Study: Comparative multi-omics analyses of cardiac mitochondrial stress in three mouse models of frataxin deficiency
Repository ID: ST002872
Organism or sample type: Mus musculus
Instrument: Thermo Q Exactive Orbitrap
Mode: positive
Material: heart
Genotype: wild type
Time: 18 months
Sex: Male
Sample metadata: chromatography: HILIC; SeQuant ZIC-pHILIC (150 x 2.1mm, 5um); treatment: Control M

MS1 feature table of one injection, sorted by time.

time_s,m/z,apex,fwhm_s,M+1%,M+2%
495,249.082,6.5e4,13,-,-
495,304.063,5.7e4,12,-,-
495,117.066,5.3e4,81,-,-
495,239.139,4.5e4,59,-,-
495,201.123,4.3e4,61,-,-
495,238.035,3.6e4,25,-,-
496,94.065,2.3e5,18,-,-
496,215.139,1.6e5,15,-,-
496,246.095,1.3e5,15,-,-
496,273.048,9.1e4,18,-,-
496,147.055,5.1e4,69,-,-
496,168.066,4.8e4,81,-,-
496,263.038,3.6e4,11,-,-
496,141.102,3.1e4,51,-,-
498,158.165,2.3e5,48,-,-
498,215.223,1.9e5,69,-,-
498,189.073,1.5e5,9,-,-
498,131.082,1.2e5,66,-,-
498,263.085,1.2e5,15,-,-
498,227.223,1.1e5,64,-,-
498,219.134,8.6e4,12,-,-
498,103.087,7.1e4,63,-,-
498,165.114,5.4e4,65,-,-
498,140.082,5.2e4,82,-,-
498,242.152,5.0e4,23,-,-
498,172.119,4.7e4,9,-,-
498,156.102,4.1e4,71,-,-
498,83.063,3.6e4,23,-,-
498,145.134,3.3e4,64,-,-
499,203.223,1.2e5,51,-,-
499,99.055,6.7e4,75,-,-
499,241.165,5.2e4,12,-,-
499,255.091,4.8e4,77,-,-
499,154.061,4.3e4,77,-,-
499,160.144,4.2e4,12,-,-
499,112.087,3.9e4,41,-,-
499,119.083,3.9e4,12,-,-
499,267.134,3.7e4,9,-,-
499,176.165,3.7e4,9,-,-
499,133.076,3.6e4,78,-,-
499,140.071,3.2e4,15,-,-
499,191.081,3.1e4,10,-,-
499,113.035,3.1e4,37,-,-
499,291.069,3.1e4,16,-,-
500,257.081,1.3e5,13,-,-
500,279.063,1.3e5,13,-,-
500,119.016,9.4e4,13,-,-
500,212.128,6.4e4,24,-,-
500,214.056,5.6e4,23,-,-
500,136.043,4.6e4,12,-,-
500,314.138,4.4e4,9,-,-
500,263.136,4.3e4,12,-,-
500,320.039,4.3e4,12,-,-
500,107.070,3.9e4,67,-,-
500,186.034,3.2e4,56,-,-
500,163.087,3.1e4,17,-,-
500,147.092,3.0e4,18,-,-
501,159.113,2.0e5,33,-,-
501,171.090,6.9e4,9,-,-
501,299.127,6.1e4,9,-,-
501,119.060,4.8e4,93,-,-
501,301.143,3.9e4,6,-,-
501,207.124,3.4e4,10,-,-
502,192.074,3.6e5,11,-,-
502,234.077,2.5e5,15,-,-
502,116.066,2.4e5,9,-,-
502,277.089,1.4e5,10,-,-
502,152.071,1.4e5,137,-,-
502,186.087,1.2e5,11,-,-
502,312.123,1.1e5,10,-,-
502,116.076,9.1e4,15,-,-
502,118.083,9.0e4,6,-,-
502,286.033,6.5e4,13,-,-
502,268.061,6.3e4,12,-,-
502,181.037,5.9e4,18,-,-
502,198.087,5.6e4,9,-,-
502,353.099,4.7e4,7,-,-
502,301.106,4.7e4,12,-,-
502,162.050,4.3e4,13,-,-
502,145.097,4.1e4,74,-,-
502,141.005,4.0e4,40,-,-
502,309.099,3.9e4,9,-,-
502,181.022,3.8e4,27,-,-
502,327.158,3.7e4,7,-,-
502,165.102,3.7e4,61,-,-
502,315.140,3.4e4,9,-,-
504,157.097,2.2e5,16,-,-
504,117.068,1.5e5,12,-,-
504,170.081,1.0e5,10,-,-
504,310.107,9.0e4,10,-,-
504,144.982,8.1e4,101,-,-
504,250.051,7.0e4,12,-,-
504,334.105,6.6e4,10,-,-
504,287.117,5.5e4,10,-,-
504,214.091,5.1e4,72,-,-
504,252.083,4.8e4,11,-,-
504,258.082,4.6e4,10,-,-
504,370.182,3.2e4,5,-,-
505,322.055,2.0e5,10,-,-
505,174.149,1.6e5,13,-,-
505,203.139,1.3e5,12,-,-
505,347.107,6.7e4,9,-,-
505,193.144,5.7e4,108,-,-
505,227.100,5.1e4,9,-,-
505,296.042,5.1e4,12,-,-
505,386.160,4.5e4,7,-,-
505,227.061,4.1e4,74,-,-
505,332.089,4.1e4,10,-,-
505,384.144,3.5e4,7,-,-
505,188.092,3.4e4,44,-,-
505,151.050,3.4e4,16,-,-
506,239.088,4.1e5,15,13,16
506,168.102,3.6e5,18,10,-
506,219.098,2.4e5,12,-,-
506,160.034,1.2e5,12,-,-
506,241.079,1.0e5,10,-,-
506,164.092,6.9e4,20,-,-
506,299.118,5.8e4,7,-,-
506,313.125,5.0e4,11,-,-
506,220.043,4.8e4,16,-,-
506,351.083,3.9e4,6,-,-
506,182.092,3.1e4,22,-,-
506,147.113,3.0e4,28,-,-
507,277.047,2.2e5,16,-,-
507,214.039,2.0e5,13,-,-
507,164.067,1.2e5,45,-,-
507,274.059,6.9e4,13,-,-
507,198.061,6.8e4,13,-,-
507,392.148,6.0e4,13,-,-
507,318.024,4.5e4,12,-,-
507,126.091,4.2e4,23,-,-
507,337.055,4.1e4,5,-,-
507,136.039,3.1e4,17,-,-
509,261.069,1.3e5,16,-,-
509,207.081,1.2e5,29,-,-
509,258.040,1.1e5,13,-,-
509,100.112,9.8e4,82,-,-
509,231.171,5.4e4,12,-,-
509,329.102,4.9e4,11,-,-
509,299.066,4.6e4,12,-,-
509,302.046,4.0e4,7,-,-
509,378.032,4.0e4,7,-,-
509,180.066,3.8e4,22,-,-
509,122.060,3.6e4,75,-,-
509,161.092,3.4e4,11,-,-
509,175.023,3.3e4,10,-,-
509,181.097,3.1e4,12,-,-
510,332.076,5.2e4,7,-,-
510,242.062,4.3e4,9,-,-
510,224.051,4.0e4,29,-,-
511,183.024,7.1e4,91,-,-
511,267.137,5.6e4,13,-,-
511,181.015,4.4e4,35,-,-
511,164.082,3.6e4,20,-,-
512,104.113,6.4e4,13,-,-
512,245.180,4.5e4,9,-,-
512,186.043,3.7e4,10,-,-
512,231.071,3.3e4,9,-,-
513,239.106,1.9e5,12,-,-
513,181.020,6.7e4,73,-,-
513,235.066,6.3e4,13,-,-
513,251.044,6.0e4,7,-,-
513,245.043,5.7e4,31,-,-
513,218.033,5.6e4,73,-,-
513,162.055,5.0e4,81,-,-
513,208.082,4.9e4,49,-,-
513,202.056,3.4e4,24,-,-
513,249.108,3.4e4,10,-,-
515,183.062,2.6e5,81,-,-
515,185.021,2.2e5,152,-,-
515,270.202,1.2e5,12,-,-
515,98.975,8.2e4,76,-,-
515,147.047,5.3e4,7,-,-
515,148.993,4.9e4,29,-,-
515,342.976,4.4e4,11,-,-
515,833.240,4.0e4,50,-,-
515,123.040,3.6e4,29,-,-
515,199.108,3.5e4,16,-,-
515,142.050,3.5e4,83,-,-
515,163.075,3.4e4,9,-,-
515,191.164,3.1e4,13,-,-
515,191.081,3.1e4,6,-,-
516,141.066,3.5e5,11,-,-
516,243.184,1.4e5,13,-,-
516,226.048,1.4e5,115,-,-
516,224.088,1.1e5,39,-,-
516,146.019,7.7e4,28,-,-
516,240.066,7.5e4,42,-,-
516,310.071,6.8e4,10,-,-
516,267.110,6.7e4,9,-,-
516,253.067,6.4e4,10,-,-
516,161.071,6.1e4,92,-,-
516,164.074,5.9e4,16,-,-
516,224.979,5.2e4,23,-,-
516,352.171,4.6e4,9,-,-
516,196.035,3.5e4,38,-,-
516,189.018,3.0e4,18,-,-
517,208.075,3.5e5,119,-,-
517,199.039,2.8e5,74,-,-
517,143.082,1.8e5,16,-,-
517,184.045,1.7e5,83,-,-
517,105.104,1.6e5,17,-,-
517,142.086,1.2e5,22,-,-
517,179.054,6.7e4,29,-,-
517,223.052,6.4e4,35,-,-
517,265.052,5.6e4,16,-,-
517,340.997,5.6e4,34,-,-
517,294.094,5.6e4,9,-,-
517,223.042,5.3e4,15,-,-
517,307.062,5.0e4,21,-,-
517,294.000,4.4e4,9,-,-
517,168.025,3.1e4,7,-,-
517,197.009,3.0e4,15,-,-
518,104.111,2.3e5,7,-,-
518,209.052,1.1e5,21,-,-
518,229.177,9.4e4,17,-,-
518,221.186,4.4e4,9,-,-
518,292.070,4.3e4,13,-,-
518,108.068,3.3e4,10,-,-
518,165.113,3.1e4,9,-,-
518,325.037,3.0e4,9,-,-
520,239.019,1.9e5,21,-,-
520,104.992,1.5e5,44,-,-
520,297.991,1.1e5,22,-,-
520,190.144,1.0e5,12,-,-
520,333.257,9.2e4,17,-,-
520,269.044,6.6e4,12,-,-
520,239.139,4.6e4,7,-,-
520,148.114,4.5e4,16,-,-
520,156.066,3.6e4,10,-,-
521,339.018,2.4e5,24,-,-
521,124.076,2.1e5,17,-,-
521,184.003,1.4e5,23,-,-
521,182.048,1.1e5,12,-,-
521,297.007,1.1e5,24,-,-
521,229.125,7.4e4,12,-,-
521,229.180,7.4e4,12,-,-
521,229.196,5.8e4,16,-,-
521,185.059,4.8e4,12,-,-
521,265.956,4.7e4,10,-,-
521,209.079,4.5e4,15,-,-
521,242.115,4.4e4,6,-,-
521,212.986,3.6e4,15,-,-
521,154.086,3.4e4,9,-,-
521,189.087,3.2e4,7,-,-
522,225.030,3.7e5,23,-,-
522,207.078,2.6e5,42,-,-
522,124.024,2.0e5,137,-,-
522,281.030,1.6e5,24,-,-
522,379.994,1.3e5,16,-,-
522,227.070,1.2e5,84,-,-
522,103.131,9.4e4,15,-,-
522,197.059,9.2e4,9,-,-
522,226.073,7.7e4,20,-,-
522,337.983,5.3e4,11,-,-
522,325.019,4.9e4,26,-,-
522,457.302,4.7e4,4,-,-
522,185.092,4.5e4,10,-,-
522,159.100,4.5e4,85,-,-
523,323.040,2.0e5,26,-,-
523,247.004,1.6e5,18,-,-
523,254.996,8.0e4,18,-,-
523,263.031,7.2e4,15,-,-
523,260.044,4.8e4,5,-,-
523,420.970,4.8e4,12,-,-
525,206.027,2.4e5,21,-,-
525,390.260,2.4e5,6,-,-
525,369.213,1.1e5,16,-,-
525,364.016,9.8e4,17,-,-
525,158.012,8.6e4,50,-,-
525,610.184,8.6e4,6,-,-
525,338.967,7.4e4,11,-,-
525,164.143,6.2e4,12,-,-
525,172.169,5.6e4,11,-,-
525,174.076,5.5e4,6,-,-
526,146.081,3.8e5,27,-,-
526,262.982,2.6e5,16,-,-
526,162.099,2.5e5,12,-,-
526,180.978,1.6e5,15,-,-
526,189.123,1.6e5,15,-,-
526,162.157,1.4e5,5,-,-
526,107.967,1.0e5,23,-,-
526,388.280,9.0e4,6,-,-
526,266.006,8.9e4,18,-,-
526,168.076,8.2e4,9,-,-
526,162.065,7.9e4,5,-,-
526,304.008,7.2e4,16,-,-
527,160.119,1.3e5,15,-,-
527,164.136,6.8e4,16,-,-
527,282.014,6.6e4,4,-,-
528,128.953,1.1e5,23,-,-
528,154.050,9.2e4,15,-,-
528,166.047,7.4e4,10,-,-
529,329.005,7.8e4,34,-,-
531,260.080,1.8e5,15,-,-
531,244.103,1.7e5,11,-,-
531,144.065,1.5e5,15,-,-
531,103.039,1.1e5,16,-,-
531,169.079,9.5e4,15,-,-
531,345.199,9.2e4,6,-,-
531,305.244,4.6e4,6,-,-
531,280.049,4.1e4,9,-,-
531,323.088,3.9e4,12,-,-
531,85.028,3.8e4,15,-,-
532,285.129,2.0e5,16,-,-
532,101.060,9.8e4,12,-,-
532,97.076,9.3e4,6,-,-
532,484.322,3.6e4,6,-,-
533,162.125,3.3e5,16,-,-
533,102.091,1.9e5,22,-,-
533,160.146,1.5e5,10,-,-
533,200.068,1.5e5,13,-,-
533,162.614,8.1e4,16,-,-
533,166.097,8.1e4,9,-,-
534,160.122,2.4e5,20,-,-
534,307.222,1.6e5,10,-,-
534,221.186,1.5e5,11,-,-
534,343.234,7.6e4,12,-,-
534,84.057,4.4e4,59,-,-
534,186.034,3.6e4,9,-,-
536,226.073,8.7e4,9,-,-
536,168.066,7.2e4,17,-,-
537,105.104,3.1e5,11,-,-
537,270.202,1.2e5,6,-,-
537,305.027,1.1e5,7,-,-
537,195.123,1.0e5,9,-,-
537,439.091,1.0e5,9,-,-
537,759.221,9.8e4,6,-,-
537,207.207,9.1e4,5,-,-
537,283.057,8.6e4,6,-,-
537,324.034,4.1e4,22,-,-
537,201.026,3.5e4,52,-,-
537,208.081,3.2e4,15,-,-
538,302.052,4.3e5,26,-,-
538,446.198,2.1e5,16,-,-
538,423.104,1.9e5,12,-,-
538,201.087,1.4e5,13,-,-
538,245.180,1.3e5,7,-,-
538,221.053,1.2e5,17,-,-
538,122.071,1.1e5,9,-,-
538,173.092,9.7e4,17,-,-
538,286.074,7.6e4,21,-,-
538,140.070,5.5e4,6,-,-
538,426.078,3.9e4,14,-,-
538,223.108,3.8e4,13,-,-
538,473.095,3.1e4,10,-,-
539,104.110,4.1e5,11,-,-
539,128.107,1.4e5,59,-,-
539,407.127,1.2e5,11,-,-
539,119.049,1.2e5,15,-,-
539,325.124,1.1e5,9,-,-
539,227.054,9.6e4,7,-,-
539,104.114,9.1e4,6,-,-
539,280.005,8.0e4,7,-,-
539,212.128,7.5e4,17,-,-
539,522.176,6.9e4,6,-,-
540,233.167,3.2e5,9,-,-
540,122.090,2.7e5,15,-,-
540,226.045,1.2e5,13,-,-
540,122.109,1.2e5,6,-,-
540,499.112,1.1e5,20,-,-
540,232.170,9.2e4,7,-,-
540,544.158,7.1e4,10,-,-
540,685.203,7.1e4,11,-,-
540,483.114,5.0e4,11,-,-
542,126.022,4.3e5,7,-,-
542,462.176,3.5e5,12,18,-
542,118.065,1.3e5,12,-,-
542,110.060,9.7e4,50,-,-
542,120.081,8.5e4,20,-,-
542,348.070,8.1e4,11,-,-
542,379.069,6.3e4,14,-,-
542,342.032,3.2e4,9,-,-
543,281.102,4.1e5,17,-,-
543,273.123,3.1e5,17,-,-
543,154.005,2.5e5,29,-,-
543,344.097,2.2e5,21,-,-
543,148.078,1.9e5,28,-,-
543,147.044,1.2e5,18,-,-
543,117.102,9.6e4,43,-,-
543,168.123,8.6e4,49,-,-
543,122.409,8.2e4,11,-,-
543,112.076,7.1e4,11,-,-
543,363.083,6.9e4,17,-,-
543,119.060,6.7e4,12,-,-
543,264.093,3.7e4,14,-,-
543,401.123,3.3e4,7,-,-
543,434.126,3.2e4,6,-,-
544,144.102,4.2e5,12,-,-
544,317.079,3.3e5,20,-,-
544,245.098,2.9e5,20,10,-
544,341.102,2.3e5,17,-,-
544,264.050,2.1e5,23,-,-
544,265.112,1.7e5,18,-,-
544,164.067,1.4e5,24,-,-
544,215.158,8.4e4,40,-,-
544,347.106,6.8e4,9,-,-
544,223.052,6.7e4,20,-,-
544,183.025,6.7e4,34,-,-
544,483.134,5.8e4,11,-,-
